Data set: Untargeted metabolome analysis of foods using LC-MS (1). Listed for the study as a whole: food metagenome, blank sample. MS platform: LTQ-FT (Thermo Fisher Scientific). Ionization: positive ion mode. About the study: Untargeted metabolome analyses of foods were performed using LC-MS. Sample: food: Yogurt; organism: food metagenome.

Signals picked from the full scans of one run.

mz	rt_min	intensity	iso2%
725.395	42.26	1.0e6	-
963.455	42.33	3.6e6	-
642.640	42.33	7.4e5	-
668.366	42.42	8.7e5	-
956.191	42.42	3.9e5	-
956.498	42.42	3.8e5	-
956.330	42.50	3.8e5	-
730.891	42.57	3.5e5	-
763.679	42.65	4.1e6	-
763.929	42.65	3.9e6	-
670.855	42.65	3.2e6	-
763.429	42.65	2.5e6	-
861.475	42.65	1.2e6	-
814.469	42.65	1.0e6	-
1018.238	42.65	8.1e5	-
925.539	42.65	6.4e5	-
1017.571	42.65	5.5e5	-
431.240	42.73	5.1e5	-
709.907	42.81	1.6e6	-
710.157	42.81	1.4e6	-
709.657	42.81	9.2e5	-
518.319	42.97	3.6e6	-
634.862	42.97	5.1e5	-
953.680	43.04	4.6e6	-
953.836	43.04	4.3e6	-
953.519	43.04	4.0e6	-
813.711	43.04	3.0e6	-
813.961	43.04	2.8e6	-
813.460	43.04	1.7e6	-
817.581	43.04	1.4e6	-
817.725	43.04	1.2e6	-
817.438	43.04	1.2e6	-
817.868	43.04	8.6e5	-
817.293	43.04	7.0e5	-
1085.281	43.04	5.5e5	-
818.014	43.04	5.1e5	-
883.470	43.13	1.2e7	-
943.514	43.13	4.4e6	15
589.315	43.13	2.7e6	-
472.259	43.13	1.3e6	-
917.994	43.29	4.0e5	-
878.472	43.35	9.7e5	-
878.329	43.35	9.7e5	-
878.194	43.35	8.4e5	-
927.666	43.35	5.7e5	-
1009.750	43.41	9.9e5	-
1010.141	43.48	4.0e6	-
1010.340	43.48	4.0e6	-
1010.537	43.48	3.4e6	-
1009.945	43.48	2.9e6	-
1010.737	43.48	2.3e6	-
1054.986	43.48	4.5e5	-
568.841	43.56	1.9e7	-
1136.679	43.56	2.2e6	-
879.312	43.56	9.7e5	-
879.647	43.56	7.3e5	-
879.141	43.56	4.6e5	-
879.982	43.56	3.7e5	-
978.568	43.70	3.6e5	16
489.786	43.74	5.3e5	-
950.352	43.79	6.3e5	-
950.188	43.79	5.8e5	-
645.855	43.79	3.5e5	-
932.481	43.87	5.2e5	-
646.106	43.87	4.5e5	-
619.000	43.87	3.9e5	-
555.294	43.95	9.1e5	-
674.617	44.02	3.6e6	-
674.368	44.02	2.5e6	-
898.823	44.02	5.4e5	-
1033.544	44.15	3.8e5	-
545.791	44.22	4.6e6	-
673.369	44.22	2.2e6	-
731.645	44.22	1.3e6	-
731.896	44.22	1.2e6	-
731.395	44.22	7.8e5	-
880.037	44.22	6.0e5	-
1090.576	44.22	6.0e5	-
1005.176	44.22	4.0e5	-
1004.859	44.22	4.0e5	-
465.793	44.22	3.7e5	-
888.761	44.22	3.6e5	-
888.507	44.22	3.4e5	-
663.035	44.28	7.3e6	-
994.050	44.28	1.3e6	-
517.274	44.36	5.9e5	-
526.817	44.43	2.4e6	-
806.411	44.43	5.2e5	-
827.768	44.50	6.7e5	-
740.866	44.58	6.1e5	-
853.452	44.80	6.8e5	-
853.704	44.80	6.6e5	-
717.390	44.89	5.0e5	-
819.423	44.97	3.8e5	-
819.139	44.97	3.8e5	-
610.330	45.04	3.4e5	-
910.479	45.09	3.4e5	-
513.288	45.20	8.7e5	-
550.793	45.20	8.5e5	-
1025.561	45.20	6.3e5	-
1100.581	45.26	8.4e5	27
918.804	45.44	8.4e5	-
760.402	45.44	6.0e5	-
760.653	45.44	5.6e5	-
576.351	45.51	6.0e7	-
1151.699	45.51	8.1e6	24
893.477	45.57	6.8e5	-
893.223	45.57	6.1e5	-
526.779	45.57	3.7e5	-
987.159	45.64	2.4e6	-
986.958	45.64	2.3e6	-
987.360	45.64	1.9e6	-
804.968	45.64	1.9e6	-
986.757	45.64	1.7e6	-
999.188	45.64	1.3e6	-
987.559	45.64	1.2e6	-
839.444	45.64	9.6e5	-
986.553	45.64	4.7e5	-
537.315	45.64	4.1e5	-
944.139	45.72	1.2e6	-
943.938	45.72	1.0e6	-
943.735	45.72	7.8e5	-
944.340	45.72	7.4e5	-
974.560	45.80	2.6e6	-
1027.182	45.80	1.8e6	-
1026.987	45.80	1.7e6	-
487.783	45.80	1.4e6	-
1026.795	45.80	1.1e6	-
820.943	45.80	8.0e5	-
821.193	45.80	7.9e5	-
820.691	45.80	4.2e5	-
821.693	45.80	3.5e5	-
849.704	45.88	4.7e6	-
849.454	45.88	4.4e6	-
849.204	45.88	2.4e6	-
850.206	45.88	2.2e6	-
1131.935	45.88	5.4e5	-
458.785	45.96	3.4e6	-
572.841	45.96	3.1e6	-
906.235	45.96	9.8e5	-
916.566	45.96	9.0e5	-
906.484	46.03	2.1e6	-
906.731	46.03	2.1e6	-
907.238	46.03	9.6e5	-
763.409	46.03	8.6e5	-
1208.977	46.03	3.3e5	-
928.501	46.09	6.8e5	-
928.248	46.09	5.9e5	-
943.250	46.23	4.3e5	-
943.000	46.23	3.6e5	-
983.758	46.39	3.3e7	-
983.959	46.39	3.0e7	-
984.159	46.39	2.4e7	-
983.558	46.39	2.3e7	-
984.359	46.39	1.5e7	-
983.358	46.39	8.2e6	-
819.965	46.39	1.7e6	-
819.798	46.39	9.7e5	-
987.162	46.39	5.5e5	-
940.739	46.48	9.7e6	-
1017.549	46.48	3.4e6	23
1023.978	46.56	2.6e7	-
1023.786	46.56	2.3e7	-
1024.173	46.56	1.8e7	-
1023.596	46.56	1.5e7	-
1024.367	46.56	1.3e7	-
940.941	46.56	8.9e6	-
1024.558	46.56	7.3e6	-
941.141	46.56	6.8e6	-
940.538	46.56	6.4e6	-
941.343	46.56	4.4e6	-
509.277	46.56	3.1e6	-
940.337	46.56	2.2e6	-
853.319	46.56	1.5e6	-
853.487	46.56	1.4e6	-
853.655	46.56	9.6e5	-
853.821	46.56	6.0e5	-
783.951	46.56	4.8e5	-
960.497	46.56	3.4e5	-
856.321	46.56	3.4e5	-
1184.964	46.62	6.7e5	-
889.226	46.69	6.7e6	-
889.477	46.69	6.6e6	-
888.976	46.69	3.4e6	-
946.259	46.69	1.4e6	-
946.008	46.69	1.1e6	-
946.760	46.69	7.6e5	-
945.757	46.69	5.3e5	-
835.457	46.69	5.2e5	-
522.335	46.84	2.0e6	-
1003.280	46.84	5.9e5	-
1003.032	46.84	4.8e5	-
579.357	46.92	5.2e6	-
1138.962	46.92	5.0e5	-
602.332	46.99	3.7e6	-
961.029	46.99	3.4e5	-
967.541	47.07	4.6e6	-
924.500	47.07	4.1e6	-
924.251	47.07	3.6e6	-
967.290	47.07	3.5e6	-
925.001	47.07	2.1e6	-
968.044	47.07	2.0e6	-
967.040	47.07	1.8e6	-
923.999	47.07	1.7e6	-
1068.316	47.07	8.7e5	-
1068.063	47.07	6.6e5	-
1231.996	47.07	6.5e5	-
895.990	47.07	6.1e5	-
895.736	47.07	5.1e5	-
1014.782	47.07	3.8e5	-
1233.002	47.07	3.6e5	-
650.852	47.15	3.8e6	-
1054.808	47.15	1.6e6	-
1054.553	47.15	1.2e6	-
1301.702	47.15	1.2e6	-
978.528	47.15	7.4e5	-
935.239	47.15	6.8e5	-
1014.033	47.15	6.0e5	-
978.278	47.15	4.7e5	-
979.028	47.15	4.0e5	-
981.277	47.23	1.6e6	-
981.529	47.23	1.4e6	-
935.486	47.23	7.1e5	-
1014.282	47.23	6.8e5	-
683.865	47.49	4.4e5	-
859.506	47.56	2.6e6	-
630.354	47.56	1.1e6	-
1118.081	47.56	5.5e5	-
573.339	47.56	4.1e5	-
863.467	47.63	3.8e6	-
871.978	47.63	5.2e5	-
575.979	47.63	4.7e5	-
1117.843	47.63	4.2e5	-
392.254	47.70	1.9e6	-
1035.293	47.70	3.5e5	-
602.349	47.78	6.5e5	-
1035.546	47.78	4.8e5	-
782.021	47.87	4.5e5	-
852.249	47.87	4.2e5	-
562.949	47.87	3.7e5	-
963.541	47.95	7.0e7	-
963.293	47.95	6.1e7	-
964.042	47.95	3.4e7	-
963.043	47.95	2.9e7	-
1064.315	47.95	7.6e6	-
771.034	47.95	5.4e6	-
1283.724	47.95	5.2e6	-
771.235	47.95	5.1e6	-
770.835	47.95	4.4e6	-
1063.810	47.95	2.5e6	-
771.436	47.95	2.4e6	-
770.634	47.95	2.2e6	-
851.451	47.95	9.9e5	-
851.651	47.95	9.0e5	-
851.854	47.95	7.2e5	-
852.054	47.95	5.2e5	-
851.253	47.95	4.0e5	-
843.093	47.95	3.6e5	-
1064.063	48.01	5.8e6	-
974.531	48.01	5.4e6	-
1064.818	48.01	4.8e6	-
974.279	48.01	4.3e6	-
975.031	48.01	3.0e6	-
974.029	48.01	1.8e6	-
1299.041	48.01	6.9e5	-
780.026	48.01	4.0e5	-
941.038	48.10	1.1e7	-
627.694	48.10	3.2e6	-
946.018	48.10	7.6e5	-
945.767	48.10	7.1e5	-
779.827	48.10	4.8e5	-
1143.362	48.10	3.6e5	-
463.292	48.18	7.5e6	-
1031.557	48.18	3.1e6	-
1031.307	48.18	2.4e6	-
1032.057	48.18	1.7e6	-
1031.057	48.18	9.9e5	-
1089.080	48.26	4.3e5	-
1088.831	48.26	3.8e5	-
1121.891	48.34	5.7e6	-
1121.639	48.34	3.8e6	-
1122.390	48.34	3.4e6	-
898.313	48.34	8.1e5	-
897.713	48.42	1.8e6	-
897.914	48.42	1.6e6	-
1121.391	48.42	1.4e6	-
897.512	48.42	1.4e6	-
898.113	48.42	1.2e6	-
1010.285	48.42	7.5e5	-
1010.033	48.42	6.7e5	-
901.318	48.42	4.7e5	-
901.119	48.42	4.5e5	-
1010.784	48.42	4.0e5	-
900.920	48.42	3.8e5	-
1161.584	48.51	4.8e5	-
1161.113	48.59	8.4e5	-
905.479	48.65	1.3e6	-
1085.579	48.65	5.1e5	-
453.242	48.65	4.4e5	-
1085.324	48.65	4.1e5	-
1212.324	48.73	8.5e5	-
1211.992	48.73	8.0e5	-
1212.661	48.73	7.2e5	-
909.246	48.73	4.6e5	-
909.498	48.73	4.5e5	-
997.580	48.89	8.6e6	-
678.362	48.89	5.1e6	-
665.388	48.89	4.1e6	-
1139.110	48.98	2.7e6	-
1138.870	48.98	1.8e6	-
911.689	48.98	4.8e5	-
911.890	48.98	3.6e5	-
911.489	49.06	5.0e5	-
1021.052	49.30	1.3e6	-
1020.803	49.30	1.2e6	-
1361.064	49.30	9.4e5	-
1122.618	49.30	8.3e5	-
959.525	49.38	5.9e6	-
959.276	49.38	4.9e6	-
960.027	49.38	2.7e6	-
1278.365	49.38	2.3e6	-
959.025	49.38	2.1e6	-
1021.553	49.38	8.1e5	-
1060.315	49.38	7.5e5	-
1060.063	49.38	5.8e5	-
1020.551	49.38	5.1e5	-
1284.045	49.38	3.9e5	-
973.006	49.38	3.7e5	-
972.755	49.38	3.6e5	-
837.803	49.47	1.2e6	-
1256.706	49.55	6.2e5	-
1257.203	49.55	4.4e5	-
919.837	49.55	4.3e5	-
609.335	49.62	5.8e5	-
715.913	49.70	8.9e6	-
658.891	49.70	1.5e6	-
951.512	49.70	1.3e6	-
1166.639	49.70	5.2e5	-
1217.661	49.70	4.1e5	-
1189.156	49.78	5.0e6	-
1043.587	49.78	1.8e6	-
891.482	49.78	1.8e6	-
951.713	49.78	1.3e6	-
951.914	49.78	1.1e6	-
696.058	49.78	1.0e6	-
951.311	49.78	9.6e5	-
778.093	49.78	7.7e5	-
952.115	49.78	6.5e5	-
1008.580	49.78	5.8e5	-
951.108	49.78	4.0e5	-
504.792	49.86	8.4e5	-
1054.122	50.02	7.1e6	-
703.083	50.02	5.4e6	-
1027.806	50.02	4.3e5	-
596.834	50.10	3.8e5	-
1289.031	50.18	1.2e6	-
1289.368	50.18	1.0e6	-
1288.698	50.18	1.0e6	-
967.025	50.18	1.0e6	-
966.774	50.18	9.0e5	-
931.517	50.27	3.5e6	-
931.267	50.27	3.2e6	-
932.019	50.27	1.8e6	-
931.016	50.27	1.5e6	-
1241.017	50.27	9.7e5	-
934.472	50.27	6.5e5	-
467.739	50.27	5.0e5	-
1077.834	50.51	2.8e6	-
1077.582	50.51	2.2e6	-
1078.336	50.51	1.7e6	-
1077.331	50.51	9.0e5	-
1017.054	50.70	1.1e7	-
1016.804	50.70	8.8e6	-
1355.731	50.70	8.5e6	-
1355.465	50.70	7.3e6	-
1356.029	50.70	7.3e6	-
1017.554	50.70	5.7e6	-
1016.554	50.70	3.7e6	-
1361.409	50.70	1.7e6	-
1030.282	50.70	8.0e5	-
1030.033	50.70	5.4e5	-
1026.541	50.70	4.9e5	10
1021.310	50.70	4.6e5	-
1021.059	50.70	4.2e5	-
781.433	51.05	1.1e6	-
724.411	51.13	3.3e5	-
995.548	51.19	8.2e5	-
1056.324	51.28	8.9e5	-
1056.074	51.28	5.6e5	-
914.505	51.51	5.0e6	-
920.181	51.51	3.6e5	-
853.804	51.59	9.8e5	-
1371.260	51.59	6.9e5	-
1280.203	51.59	4.9e5	-
932.478	51.59	3.8e5	-
1052.551	51.67	3.0e6	21
526.777	51.67	1.5e6	-
1163.176	51.75	1.9e7	-
775.787	51.75	1.9e7	-
793.759	51.75	4.4e5	-
